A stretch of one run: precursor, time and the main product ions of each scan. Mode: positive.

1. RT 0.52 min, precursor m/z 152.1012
* 136.038 = 3%
* 135.040 = 5%
* 133.084 = 17%
* 106.045 = 4%
* 90.064 = 5%
* 89.060 = 100%

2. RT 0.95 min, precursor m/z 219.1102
* 219.110 = 99%
* 217.102 = 81%
* 208.964 = 27%
* 202.104 = 63%
* 192.080 = 29%
* 184.099 = 100%
* 172.951 = 25%
* 168.926 = 36%
* 166.090 = 32%
* 162.068 = 27%
* 147.032 = 27%
* 144.983 = 21%
* 142.083 = 41%
* 116.032 = 56%
* 112.993 = 22%
* 112.071 = 30%
* 100.991 = 23%
* 90.054 = 52%

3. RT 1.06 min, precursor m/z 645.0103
* 643.074 = 66%
* 641.236 = 71%
* 622.023 = 45%
* 609.406 = 47%
* 600.721 = 58%
* 554.074 = 53%
* 532.121 = 47%
* 453.082 = 50%
* 425.144 = 47%
* 404.896 = 45%
* 402.983 = 61%
* 401.792 = 95%
* 378.970 = 100%
* 341.026 = 92%
* 339.222 = 66%
* 299.153 = 45%
* 286.878 = 79%
* 176.006 = 55%

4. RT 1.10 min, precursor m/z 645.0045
* 645.009 = 100%
* 624.617 = 43%
* 602.031 = 51%
* 597.915 = 37%
* 551.070 = 75%
* 539.978 = 47%
* 500.922 = 39%
* 481.033 = 63%
* 470.143 = 39%
* 450.248 = 41%
* 441.034 = 39%
* 435.192 = 45%
* 351.406 = 84%
* 327.364 = 49%
* 309.015 = 47%
* 252.920 = 43%
* 184.072 = 57%

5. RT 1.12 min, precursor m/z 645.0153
* 603.020 = 97%
* 571.129 = 69%
* 542.011 = 53%
* 494.915 = 81%
* 463.050 = 100%
* 458.997 = 94%
* 450.003 = 94%
* 401.218 = 56%
* 382.954 = 75%
* 352.868 = 69%
* 294.880 = 59%
* 279.074 = 84%
* 244.095 = 94%
* 232.009 = 88%
* 168.065 = 81%

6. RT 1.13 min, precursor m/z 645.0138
* 645.012 = 100%
* 579.848 = 22%
* 556.915 = 26%
* 550.530 = 42%
* 532.887 = 24%
* 530.988 = 26%
* 494.965 = 33%
* 440.031 = 24%
* 419.999 = 26%
* 370.132 = 28%
* 358.733 = 33%
* 351.811 = 25%
* 347.354 = 39%
* 337.042 = 46%
* 316.121 = 28%
* 301.131 = 36%
* 247.911 = 30%
* 228.030 = 34%

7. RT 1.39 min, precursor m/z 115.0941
* 115.093 = 100%
* 113.045 = 97%
* 92.946 = 56%
* 91.949 = 72%
* 79.055 = 69%

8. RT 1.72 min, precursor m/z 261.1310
* 261.133 = 100%
* 251.058 = 7%
* 245.092 = 10%
* 243.822 = 5%
* 238.965 = 5%
* 225.055 = 7%
* 221.102 = 6%
* 220.058 = 5%
* 216.069 = 6%
* 214.116 = 6%
* 193.047 = 8%
* 187.922 = 5%
* 185.019 = 5%
* 170.927 = 6%
* 134.077 = 7%
* 131.044 = 6%
* 130.051 = 6%
* 84.081 = 5%

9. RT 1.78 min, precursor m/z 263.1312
* 263.134 = 34%
* 261.131 = 100%
* 247.070 = 6%
* 245.095 = 5%
* 240.923 = 4%
* 239.040 = 4%
* 226.238 = 4%
* 205.093 = 4%
* 199.956 = 4%
* 177.110 = 5%
* 174.985 = 5%
* 113.900 = 6%
* 111.046 = 6%
* 86.095 = 4%

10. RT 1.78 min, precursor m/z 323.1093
* 323.113 = 16%
* 296.359 = 9%
* 278.102 = 10%
* 277.096 = 100%
* 251.080 = 23%
* 239.788 = 8%
* 220.965 = 10%
* 215.060 = 10%
* 213.120 = 11%
* 207.051 = 13%
* 202.121 = 11%
* 189.043 = 13%
* 186.084 = 8%
* 183.110 = 9%
* 177.045 = 8%
* 158.090 = 9%
* 145.018 = 14%
* 115.084 = 8%

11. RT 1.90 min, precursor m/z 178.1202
* 178.124 = 100%
* 147.048 = 5%
* 136.929 = 8%
* 119.050 = 30%
* 96.959 = 7%
* 91.054 = 11%

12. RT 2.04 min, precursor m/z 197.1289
* 197.128 = 100%
* 180.106 = 8%
* 172.992 = 10%
* 172.913 = 11%
* 169.131 = 17%
* 156.971 = 8%
* 156.082 = 9%
* 154.941 = 9%
* 154.071 = 8%
* 149.110 = 10%
* 141.138 = 8%
* 134.947 = 13%
* 132.034 = 13%
* 124.112 = 6%
* 110.072 = 8%
* 93.071 = 8%
* 92.051 = 12%
* 84.047 = 10%

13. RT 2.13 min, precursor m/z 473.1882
* 473.183 = 18%
* 455.173 = 12%
* 367.053 = 11%
* 356.107 = 11%
* 340.146 = 67%
* 314.902 = 12%
* 312.157 = 17%
* 292.136 = 11%
* 248.124 = 13%
* 231.096 = 27%
* 230.113 = 9%
* 205.097 = 9%
* 201.127 = 14%
* 199.075 = 14%
* 155.084 = 10%
* 139.051 = 10%
* 134.046 = 36%
* 86.096 = 100%

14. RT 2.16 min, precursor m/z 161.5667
* 148.057 = 39%
* 145.014 = 17%
* 139.983 = 5%
* 139.051 = 100%
* 135.004 = 7%
* 133.018 = 6%
* 129.982 = 7%
* 126.043 = 62%
* 119.001 = 19%
* 117.042 = 14%
* 104.031 = 12%
* 100.991 = 17%
* 97.968 = 7%

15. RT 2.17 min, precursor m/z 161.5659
* 150.051 = 10%
* 148.059 = 38%
* 148.038 = 10%
* 145.017 = 25%
* 141.044 = 12%
* 139.982 = 10%
* 139.052 = 69%
* 138.044 = 11%
* 135.053 = 20%
* 126.045 = 100%
* 117.041 = 39%
* 100.988 = 23%

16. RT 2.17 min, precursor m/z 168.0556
* 168.053 = 100%
* 163.007 = 9%
* 160.989 = 7%
* 150.028 = 9%
* 149.964 = 11%
* 148.953 = 8%
* 148.058 = 20%
* 146.041 = 6%
* 141.053 = 6%
* 140.948 = 9%
* 139.054 = 27%
* 126.057 = 10%
* 126.040 = 8%
* 123.083 = 7%
* 117.038 = 7%
* 84.961 = 22%

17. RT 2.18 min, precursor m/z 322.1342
* 322.136 = 28%
* 320.140 = 100%
* 311.957 = 4%
* 286.913 = 4%
* 277.090 = 4%
* 275.032 = 4%
* 264.243 = 4%
* 262.135 = 15%
* 261.134 = 6%
* 261.073 = 5%
* 183.015 = 5%
* 171.142 = 7%
* 157.115 = 4%
* 135.066 = 5%
* 132.080 = 4%
* 128.114 = 5%
* 121.033 = 4%
* 81.069 = 4%

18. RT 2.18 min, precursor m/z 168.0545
* 168.055 = 100%
* 152.096 = 4%
* 148.055 = 5%
* 147.023 = 4%
* 146.044 = 5%
* 144.003 = 12%
* 139.052 = 18%
* 133.035 = 5%
* 126.977 = 4%
* 126.041 = 5%
* 125.985 = 9%
* 125.060 = 6%
* 117.042 = 7%
* 100.945 = 5%
* 100.027 = 4%
* 97.066 = 6%
* 89.063 = 6%
* 84.960 = 23%

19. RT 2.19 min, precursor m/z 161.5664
* 148.057 = 92%
* 145.018 = 45%
* 143.042 = 16%
* 142.966 = 24%
* 139.979 = 31%
* 139.053 = 100%
* 131.055 = 31%
* 126.044 = 67%
* 117.038 = 18%
* 113.959 = 17%
* 113.036 = 30%

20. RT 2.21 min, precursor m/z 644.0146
* 644.011 = 100%
* 641.266 = 7%
* 607.367 = 9%
* 564.851 = 8%
* 532.236 = 7%
* 527.237 = 9%
* 512.243 = 7%
* 484.193 = 7%
* 409.129 = 8%
* 386.128 = 7%
* 280.048 = 7%
* 276.115 = 10%
* 227.097 = 8%
* 210.087 = 7%
* 187.125 = 9%
* 185.077 = 7%
* 172.074 = 9%
* 171.061 = 8%

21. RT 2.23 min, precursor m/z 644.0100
* 644.011 = 100%
* 641.011 = 8%
* 622.042 = 8%
* 602.024 = 6%
* 521.115 = 10%
* 507.180 = 7%
* 477.135 = 7%
* 437.105 = 7%
* 433.086 = 6%
* 402.040 = 6%
* 290.075 = 7%
* 281.045 = 7%
* 204.069 = 6%
* 195.088 = 13%
* 187.107 = 10%
* 179.129 = 7%
* 179.095 = 6%
* 159.076 = 7%

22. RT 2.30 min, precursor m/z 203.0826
* 203.082 = 100%
* 184.954 = 9%
* 160.073 = 11%
* 158.961 = 7%
* 158.059 = 6%
* 143.048 = 6%
* 132.957 = 7%
* 125.967 = 4%
* 122.107 = 7%
* 117.974 = 7%
* 115.929 = 11%
* 111.115 = 8%

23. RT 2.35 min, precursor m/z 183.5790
* 169.065 = 5%
* 167.073 = 8%
* 163.062 = 5%
* 163.026 = 20%
* 162.070 = 6%
* 162.047 = 5%
* 161.065 = 100%
* 159.969 = 9%
* 148.054 = 8%
* 145.020 = 24%
* 141.959 = 25%
* 139.053 = 37%
* 135.053 = 8%
* 131.975 = 7%
* 126.043 = 21%
* 117.038 = 6%
* 113.036 = 7%
* 97.966 = 9%

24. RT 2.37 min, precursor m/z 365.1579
* 365.159 = 22%
* 363.163 = 100%
* 306.163 = 2%
* 305.157 = 7%

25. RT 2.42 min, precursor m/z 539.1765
* 539.175 = 100%
* 537.163 = 9%
* 536.317 = 7%
* 514.070 = 8%
* 480.749 = 8%
* 471.506 = 12%
* 419.235 = 10%
* 363.112 = 9%
* 356.178 = 7%
* 350.147 = 10%
* 273.046 = 11%
* 220.119 = 8%
* 187.108 = 7%
* 169.024 = 7%
* 110.056 = 9%
* 104.104 = 7%
* 89.059 = 8%
* 86.102 = 9%

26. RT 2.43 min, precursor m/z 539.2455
* 539.245 = 100%
* 505.474 = 22%
* 437.240 = 28%
* 419.225 = 22%
* 407.657 = 30%
* 401.143 = 26%
* 357.180 = 20%
* 355.084 = 23%
* 333.939 = 26%
* 333.132 = 24%
* 310.175 = 28%
* 280.017 = 25%
* 269.129 = 20%
* 218.117 = 23%
* 173.088 = 20%
* 142.940 = 22%
* 136.077 = 45%
* 89.056 = 20%

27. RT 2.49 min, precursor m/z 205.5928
* 189.043 = 45%
* 184.079 = 8%
* 183.914 = 9%
* 183.077 = 89%
* 182.072 = 11%
* 173.000 = 10%
* 163.027 = 61%
* 161.065 = 100%
* 161.012 = 11%
* 145.017 = 32%
* 140.054 = 6%
* 139.052 = 93%
* 126.042 = 6%
* 114.928 = 10%
* 110.071 = 6%
* 90.065 = 7%
* 86.098 = 8%
* 75.026 = 8%

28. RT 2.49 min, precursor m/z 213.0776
* 213.078 = 100%
* 211.146 = 7%
* 206.016 = 14%
* 205.020 = 18%
* 195.090 = 8%
* 191.060 = 24%
* 182.060 = 11%
* 179.004 = 17%
* 176.987 = 18%
* 173.094 = 13%
* 161.996 = 11%
* 160.989 = 13%
* 160.045 = 18%
* 147.033 = 25%
* 144.107 = 9%
* 138.034 = 12%
* 135.948 = 10%
* 126.025 = 9%

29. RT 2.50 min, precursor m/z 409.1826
* 409.183 = 76%
* 407.188 = 100%
* 350.186 = 5%
* 349.183 = 12%
* 261.156 = 2%

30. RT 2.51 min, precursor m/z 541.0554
* 274.023 = 2%
* 273.026 = 7%
* 272.033 = 13%
* 271.032 = 100%
* 157.015 = 8%
* 156.010 = 44%
* 108.045 = 4%

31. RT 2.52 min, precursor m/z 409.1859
* 409.184 = 20%
* 407.188 = 100%
* 349.183 = 12%

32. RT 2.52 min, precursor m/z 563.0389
* 481.253 = 15%
* 474.120 = 4%
* 393.952 = 4%
* 364.066 = 4%
* 346.091 = 4%
* 327.017 = 4%
* 311.028 = 5%
* 297.159 = 4%
* 295.002 = 7%
* 294.017 = 10%
* 293.013 = 100%
* 291.078 = 5%
* 272.182 = 4%
* 217.068 = 4%
* 189.097 = 4%
* 147.071 = 4%
* 141.099 = 4%
* 103.057 = 4%

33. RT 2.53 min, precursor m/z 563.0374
* 561.199 = 10%
* 560.232 = 13%
* 523.255 = 12%
* 506.207 = 11%
* 482.264 = 16%
* 481.256 = 72%
* 442.280 = 12%
* 390.118 = 10%
* 360.080 = 14%
* 314.182 = 16%
* 311.023 = 13%
* 294.018 = 29%
* 293.095 = 11%
* 293.014 = 100%
* 259.934 = 11%
* 229.085 = 9%
* 217.142 = 12%
* 179.999 = 9%

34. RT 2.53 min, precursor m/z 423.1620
* 421.256 = 5%
* 421.167 = 100%
* 400.118 = 5%
* 388.216 = 4%
* 384.865 = 9%
* 364.170 = 7%
* 363.164 = 9%
* 360.006 = 4%
* 352.196 = 5%
* 308.055 = 5%
* 277.083 = 4%
* 261.085 = 5%
* 253.134 = 6%
* 247.146 = 4%
* 206.081 = 4%
* 187.034 = 4%
* 168.064 = 9%
* 116.067 = 7%

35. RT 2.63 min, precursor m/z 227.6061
* 207.057 = 24%
* 206.089 = 9%
* 205.093 = 100%
* 189.041 = 16%
* 186.962 = 30%
* 183.078 = 24%
* 181.961 = 9%
* 174.073 = 10%
* 172.089 = 8%
* 163.939 = 15%
* 163.029 = 37%
* 162.074 = 13%
* 161.065 = 76%
* 149.024 = 8%
* 145.015 = 56%
* 139.053 = 19%
* 119.083 = 9%
* 89.058 = 11%

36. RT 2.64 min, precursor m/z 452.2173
* 452.218 = 100%
* 450.301 = 3%
* 394.210 = 12%
* 393.211 = 67%

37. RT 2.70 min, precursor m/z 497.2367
* 497.233 = 100%
* 495.318 = 1%
* 495.289 = 1%
* 495.231 = 4%
* 494.735 = 1%
* 491.660 = 2%
* 484.179 = 1%
* 450.675 = 1%
* 432.148 = 1%
* 408.159 = 1%
* 385.209 = 2%
* 323.055 = 1%
* 277.108 = 1%
* 160.096 = 1%
* 133.088 = 1%
* 130.055 = 1%
* 120.043 = 1%
* 82.947 = 1%

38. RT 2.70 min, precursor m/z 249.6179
* 234.069 = 9%
* 233.069 = 61%
* 227.104 = 100%
* 218.098 = 11%
* 207.053 = 40%
* 205.092 = 59%
* 189.041 = 49%
* 183.077 = 46%
* 174.071 = 9%
* 163.029 = 27%
* 162.068 = 7%
* 161.066 = 39%
* 145.018 = 55%
* 139.054 = 17%
* 126.045 = 9%
* 124.053 = 8%
* 117.042 = 11%
* 89.059 = 9%

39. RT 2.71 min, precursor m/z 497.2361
* 497.235 = 100%
* 495.399 = 1%
* 495.235 = 4%
* 485.762 = 1%
* 464.172 = 1%
* 437.195 = 1%
* 385.216 = 1%
* 383.195 = 1%
* 381.854 = 1%
* 337.090 = 1%
* 331.165 = 1%
* 305.272 = 1%
* 282.063 = 1%
* 271.184 = 1%
* 219.101 = 1%
* 197.094 = 1%
* 129.101 = 1%
* 84.080 = 1%

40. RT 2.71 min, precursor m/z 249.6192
* 233.070 = 45%
* 227.103 = 100%
* 208.053 = 5%
* 207.055 = 31%
* 205.091 = 57%
* 196.085 = 9%
* 189.044 = 41%
* 183.077 = 20%
* 181.038 = 7%
* 174.069 = 5%
* 163.029 = 18%
* 161.065 = 34%
* 152.059 = 5%
* 145.018 = 39%
* 139.052 = 30%
* 126.050 = 6%
* 111.044 = 6%
* 89.062 = 9%

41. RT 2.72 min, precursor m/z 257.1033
* 257.104 = 100%
* 248.030 = 10%
* 241.130 = 11%
* 235.082 = 15%
* 223.030 = 10%
* 217.055 = 11%
* 205.045 = 11%
* 205.017 = 35%
* 204.077 = 21%
* 182.057 = 19%
* 178.999 = 23%
* 160.044 = 29%
* 148.953 = 10%
* 147.037 = 36%
* 138.033 = 20%
* 134.958 = 20%
* 116.964 = 16%
* 97.067 = 11%

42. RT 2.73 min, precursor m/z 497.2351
* 497.236 = 65%
* 495.240 = 100%
* 438.241 = 3%
* 437.238 = 10%

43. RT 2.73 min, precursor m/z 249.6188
* 233.069 = 80%
* 227.103 = 100%
* 225.215 = 16%
* 225.061 = 10%
* 207.054 = 68%
* 205.093 = 60%
* 196.085 = 37%
* 189.041 = 46%
* 183.078 = 33%
* 181.042 = 19%
* 174.074 = 22%
* 163.026 = 33%
* 161.064 = 33%
* 145.018 = 37%
* 142.110 = 11%
* 139.054 = 21%
* 133.155 = 12%
* 89.061 = 19%

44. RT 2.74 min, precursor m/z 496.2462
* 496.245 = 100%
* 439.241 = 4%
* 438.235 = 5%
* 437.233 = 42%

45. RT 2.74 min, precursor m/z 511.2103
* 511.210 = 100%
* 509.323 = 10%
* 509.218 = 85%
* 451.216 = 15%
* 442.737 = 10%
* 393.207 = 12%
* 338.057 = 13%
* 324.327 = 10%
* 321.113 = 10%
* 303.101 = 11%
* 290.126 = 10%
* 284.093 = 10%
* 277.157 = 12%
* 235.111 = 11%
* 221.098 = 9%
* 215.139 = 9%
* 181.070 = 12%
* 102.057 = 10%

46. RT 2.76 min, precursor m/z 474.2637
* 460.313 = 7%
* 460.279 = 17%
* 459.280 = 100%
* 277.955 = 4%
* 265.164 = 6%
* 223.110 = 5%
* 221.143 = 8%
* 207.124 = 6%
* 177.112 = 20%
* 175.096 = 5%
* 147.065 = 10%
* 134.088 = 4%
* 133.086 = 49%
* 131.066 = 4%
* 117.093 = 4%
* 103.038 = 9%
* 89.061 = 38%
* 87.047 = 6%

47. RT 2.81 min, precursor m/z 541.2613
* 541.262 = 100%
* 539.267 = 59%
* 482.269 = 1%
* 481.261 = 10%
* 136.077 = 1%
* 114.975 = 1%

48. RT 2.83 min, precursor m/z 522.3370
* 522.335 = 7%
* 520.332 = 90%
* 505.309 = 5%
* 504.309 = 23%
* 503.306 = 100%
* 459.281 = 2%
* 415.250 = 3%
* 353.218 = 2%
* 309.187 = 2%
* 265.162 = 3%
* 221.138 = 7%
* 177.112 = 21%
* 134.088 = 3%
* 133.086 = 56%
* 90.063 = 3%
* 89.060 = 69%
* 87.044 = 4%

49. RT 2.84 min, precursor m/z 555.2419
* 555.244 = 79%
* 553.367 = 11%
* 553.249 = 100%
* 552.229 = 8%
* 541.123 = 8%
* 523.155 = 8%
* 495.237 = 20%
* 408.678 = 9%
* 324.150 = 11%
* 277.089 = 12%
* 270.039 = 7%
* 263.156 = 10%
* 251.087 = 8%
* 229.152 = 8%
* 211.075 = 9%
* 211.018 = 8%
* 198.922 = 8%
* 139.085 = 8%

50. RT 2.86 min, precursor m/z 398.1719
* 398.173 = 100%
* 388.728 = 13%
* 368.120 = 12%
* 362.122 = 13%
* 327.135 = 20%
* 309.132 = 12%
* 267.156 = 10%
* 247.178 = 10%
* 246.108 = 9%
* 241.092 = 9%
* 235.997 = 12%
* 225.176 = 11%
* 224.998 = 9%
* 214.052 = 15%
* 200.101 = 9%
* 188.997 = 10%
* 167.086 = 15%
* 151.046 = 9%

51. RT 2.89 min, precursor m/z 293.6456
* 277.097 = 35%
* 271.131 = 100%
* 251.079 = 75%
* 249.118 = 13%
* 240.109 = 32%
* 233.069 = 30%
* 218.101 = 19%
* 207.054 = 51%
* 205.092 = 13%
* 196.087 = 29%
* 189.046 = 37%
* 183.081 = 23%
* 174.074 = 20%
* 163.028 = 37%
* 161.065 = 28%
* 152.058 = 17%
* 145.018 = 29%
* 89.060 = 12%

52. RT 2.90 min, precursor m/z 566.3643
* 566.364 = 6%
* 564.359 = 100%
* 549.338 = 3%
* 548.336 = 15%
* 547.332 = 65%
* 309.189 = 3%
* 265.164 = 3%
* 221.138 = 4%
* 178.115 = 2%
* 177.113 = 15%
* 134.089 = 3%
* 133.086 = 40%
* 89.060 = 37%
* 87.044 = 4%

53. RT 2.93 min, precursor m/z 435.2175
* 435.218 = 100%
* 433.203 = 6%
* 423.708 = 6%
* 313.083 = 6%
* 290.361 = 9%
* 285.083 = 8%
* 242.148 = 8%
* 229.122 = 8%
* 209.114 = 9%
* 191.088 = 8%
* 178.127 = 11%
* 170.038 = 8%
* 158.103 = 8%
* 136.088 = 7%
* 135.008 = 8%
* 130.062 = 6%
* 119.081 = 7%
* 104.053 = 8%

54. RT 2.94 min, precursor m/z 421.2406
* 421.241 = 100%
* 419.221 = 15%
* 416.505 = 11%
* 396.239 = 12%
* 368.089 = 7%
* 331.122 = 8%
* 303.165 = 12%
* 296.906 = 9%
* 282.970 = 11%
* 243.105 = 8%
* 242.106 = 11%
* 221.028 = 8%
* 202.129 = 7%
* 166.127 = 11%
* 154.998 = 10%
* 120.083 = 8%
* 101.069 = 9%
* 86.097 = 15%

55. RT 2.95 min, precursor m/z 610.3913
* 610.391 = 5%
* 608.386 = 100%
* 593.366 = 3%
* 592.361 = 13%
* 591.359 = 44%
* 221.139 = 3%
* 177.112 = 14%
* 134.090 = 2%
* 133.086 = 38%
* 131.071 = 2%
* 89.060 = 34%
* 87.045 = 3%

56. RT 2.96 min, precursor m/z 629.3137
* 629.316 = 100%
* 627.337 = 1%
* 627.215 = 1%
* 596.550 = 1%
* 454.145 = 1%
* 357.901 = 1%
* 325.028 = 1%
* 323.152 = 1%
* 315.155 = 3%
* 293.142 = 1%
* 271.138 = 1%
* 255.930 = 1%
* 172.067 = 1%
* 159.090 = 2%
* 157.102 = 1%
* 155.085 = 1%
* 140.051 = 1%
* 129.104 = 1%

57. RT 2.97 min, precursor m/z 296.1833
* 234.073 = 5%
* 221.140 = 7%
* 178.112 = 6%
* 177.111 = 39%
* 155.100 = 16%
* 146.091 = 10%
* 134.088 = 6%
* 133.085 = 100%
* 132.101 = 4%
* 131.066 = 4%
* 124.080 = 15%
* 115.077 = 4%
* 111.070 = 4%
* 107.067 = 3%
* 102.068 = 17%
* 90.059 = 4%
* 89.060 = 95%
* 80.056 = 13%

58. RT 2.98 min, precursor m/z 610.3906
* 610.389 = 6%
* 608.385 = 100%
* 592.363 = 13%
* 591.358 = 42%
* 265.161 = 2%
* 221.138 = 4%
* 177.112 = 12%
* 134.089 = 2%
* 133.086 = 36%
* 131.071 = 2%
* 89.060 = 36%
* 87.045 = 3%

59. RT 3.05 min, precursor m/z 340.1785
* 340.179 = 100%
* 338.669 = 1%
* 338.174 = 3%
* 337.670 = 2%
* 337.046 = 1%
* 254.907 = 1%
* 233.064 = 2%
* 198.084 = 1%
* 191.049 = 2%
* 188.105 = 1%
* 181.122 = 1%
* 167.091 = 1%
* 144.072 = 1%
* 142.052 = 2%
* 133.089 = 2%
* 112.043 = 2%
* 89.060 = 2%
* 86.098 = 3%

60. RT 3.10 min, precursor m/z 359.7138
* 351.204 = 41%
* 337.170 = 21%
* 321.120 = 15%
* 277.096 = 33%
* 240.112 = 32%
* 233.070 = 21%
* 232.131 = 14%
* 221.136 = 16%
* 210.117 = 43%
* 207.054 = 15%
* 189.043 = 32%
* 188.104 = 18%
* 177.113 = 43%
* 166.091 = 57%
* 144.077 = 71%
* 133.085 = 74%
* 90.062 = 13%
* 89.060 = 100%

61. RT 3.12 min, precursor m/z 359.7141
* 351.701 = 22%
* 351.203 = 33%
* 337.161 = 37%
* 277.108 = 15%
* 265.160 = 18%
* 262.127 = 16%
* 233.065 = 17%
* 221.137 = 24%
* 217.111 = 14%
* 210.115 = 34%
* 189.043 = 18%
* 188.102 = 62%
* 177.109 = 15%
* 166.091 = 30%
* 145.016 = 17%
* 144.079 = 28%
* 133.090 = 46%
* 89.059 = 100%

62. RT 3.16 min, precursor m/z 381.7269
* 373.715 = 21%
* 373.214 = 73%
* 340.710 = 8%
* 276.162 = 7%
* 254.141 = 11%
* 251.084 = 7%
* 232.130 = 20%
* 221.138 = 13%
* 210.117 = 37%
* 188.102 = 42%
* 178.117 = 7%
* 177.112 = 32%
* 166.089 = 47%
* 144.077 = 35%
* 133.085 = 86%
* 90.062 = 8%
* 89.059 = 100%
* 87.047 = 6%

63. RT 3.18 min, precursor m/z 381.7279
* 374.209 = 20%
* 373.711 = 14%
* 373.213 = 61%
* 362.722 = 15%
* 359.186 = 14%
* 232.132 = 35%
* 221.130 = 14%
* 210.118 = 49%
* 207.055 = 13%
* 189.045 = 14%
* 188.103 = 52%
* 177.111 = 22%
* 166.093 = 31%
* 155.097 = 16%
* 144.079 = 46%
* 133.085 = 44%
* 90.066 = 14%
* 89.060 = 100%

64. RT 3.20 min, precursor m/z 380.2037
* 373.217 = 58%
* 362.729 = 56%
* 359.181 = 50%
* 276.163 = 100%
* 221.139 = 40%
* 210.114 = 66%
* 199.128 = 55%
* 188.102 = 97%
* 177.115 = 84%
* 176.041 = 41%
* 166.088 = 88%
* 155.097 = 77%
* 147.064 = 47%
* 134.091 = 48%
* 133.083 = 45%
* 103.039 = 50%
* 89.060 = 92%
* 87.044 = 55%

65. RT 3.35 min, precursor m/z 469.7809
* 462.272 = 15%
* 461.771 = 56%
* 461.266 = 96%
* 458.795 = 17%
* 450.278 = 20%
* 298.168 = 14%
* 276.164 = 15%
* 265.167 = 15%
* 254.144 = 16%
* 232.128 = 23%
* 210.118 = 41%
* 188.104 = 38%
* 177.112 = 45%
* 166.089 = 48%
* 144.078 = 25%
* 133.086 = 100%
* 102.069 = 13%
* 89.060 = 67%

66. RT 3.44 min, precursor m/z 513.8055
* 513.803 = 26%
* 505.794 = 26%
* 505.293 = 56%
* 503.325 = 13%
* 502.812 = 13%
* 276.157 = 14%
* 265.165 = 16%
* 254.142 = 17%
* 232.132 = 14%
* 221.138 = 21%
* 210.115 = 17%
* 188.104 = 18%
* 177.111 = 35%
* 166.091 = 17%
* 155.100 = 8%
* 144.075 = 8%
* 133.085 = 74%
* 89.060 = 100%

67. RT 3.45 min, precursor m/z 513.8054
* 505.801 = 24%
* 505.294 = 54%
* 503.318 = 18%
* 502.803 = 13%
* 494.802 = 16%
* 276.156 = 9%
* 254.145 = 28%
* 239.150 = 12%
* 232.128 = 28%
* 222.141 = 10%
* 221.139 = 20%
* 210.115 = 19%
* 188.102 = 27%
* 177.112 = 54%
* 166.093 = 12%
* 144.076 = 15%
* 133.086 = 100%
* 89.059 = 73%

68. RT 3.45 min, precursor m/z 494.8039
* 397.235 = 7%
* 331.193 = 9%
* 243.149 = 7%
* 221.138 = 25%
* 199.126 = 26%
* 188.106 = 10%
* 178.116 = 8%
* 177.111 = 64%
* 168.106 = 8%
* 155.099 = 50%
* 146.094 = 14%
* 133.086 = 86%
* 124.082 = 14%
* 102.067 = 8%
* 90.064 = 10%
* 89.060 = 100%
* 87.041 = 8%
* 80.056 = 11%

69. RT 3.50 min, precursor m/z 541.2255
* 541.225 = 96%
* 539.304 = 27%
* 538.799 = 58%
* 538.298 = 100%
* 535.804 = 2%
* 327.137 = 2%
* 195.053 = 3%
* 133.086 = 3%
* 89.063 = 3%

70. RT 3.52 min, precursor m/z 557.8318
* 557.830 = 86%
* 555.358 = 23%
* 555.203 = 14%
* 550.318 = 18%
* 549.820 = 47%
* 549.319 = 100%
* 547.337 = 15%
* 546.843 = 25%
* 276.154 = 24%
* 254.143 = 42%
* 232.130 = 25%
* 221.138 = 26%
* 210.116 = 15%
* 188.104 = 14%
* 177.111 = 49%
* 144.077 = 27%
* 133.086 = 97%
* 89.060 = 92%

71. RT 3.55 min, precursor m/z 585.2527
* 585.253 = 85%
* 583.326 = 20%
* 582.825 = 49%
* 582.324 = 100%

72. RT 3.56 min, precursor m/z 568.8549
* 568.860 = 20%
* 567.296 = 21%
* 560.343 = 8%
* 265.160 = 10%
* 254.142 = 17%
* 243.151 = 16%
* 232.131 = 19%
* 221.139 = 38%
* 210.116 = 16%
* 199.125 = 16%
* 188.103 = 20%
* 177.113 = 60%
* 166.091 = 26%
* 144.077 = 20%
* 134.088 = 11%
* 133.086 = 100%
* 89.059 = 79%
* 87.045 = 10%

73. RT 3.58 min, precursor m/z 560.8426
* 545.820 = 9%
* 501.290 = 9%
* 287.178 = 14%
* 243.156 = 19%
* 222.141 = 18%
* 221.138 = 45%
* 199.124 = 25%
* 193.055 = 16%
* 188.101 = 12%
* 178.113 = 9%
* 177.112 = 93%
* 155.099 = 21%
* 147.085 = 9%
* 133.084 = 100%
* 131.071 = 12%
* 130.056 = 12%
* 124.080 = 9%
* 89.060 = 86%

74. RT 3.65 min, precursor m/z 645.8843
* 645.886 = 100%
* 643.914 = 34%
* 643.401 = 22%
* 638.382 = 13%
* 637.870 = 16%
* 637.371 = 27%
* 636.408 = 7%
* 635.396 = 11%
* 634.884 = 16%
* 221.136 = 16%
* 193.051 = 9%
* 177.112 = 19%
* 166.092 = 10%
* 144.078 = 7%
* 133.085 = 56%
* 131.070 = 7%
* 89.058 = 50%
* 87.044 = 7%

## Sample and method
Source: Homo sapiens
Instrument: maXis impact HD
Preparation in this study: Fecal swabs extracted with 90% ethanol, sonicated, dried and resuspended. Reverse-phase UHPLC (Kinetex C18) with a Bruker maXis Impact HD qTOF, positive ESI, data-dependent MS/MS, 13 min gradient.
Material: stool (fecal swab)
Extract: 90% ethanol-water
Method: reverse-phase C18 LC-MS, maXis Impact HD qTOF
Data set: American Gut Phase 1 - Metabolomics
Repository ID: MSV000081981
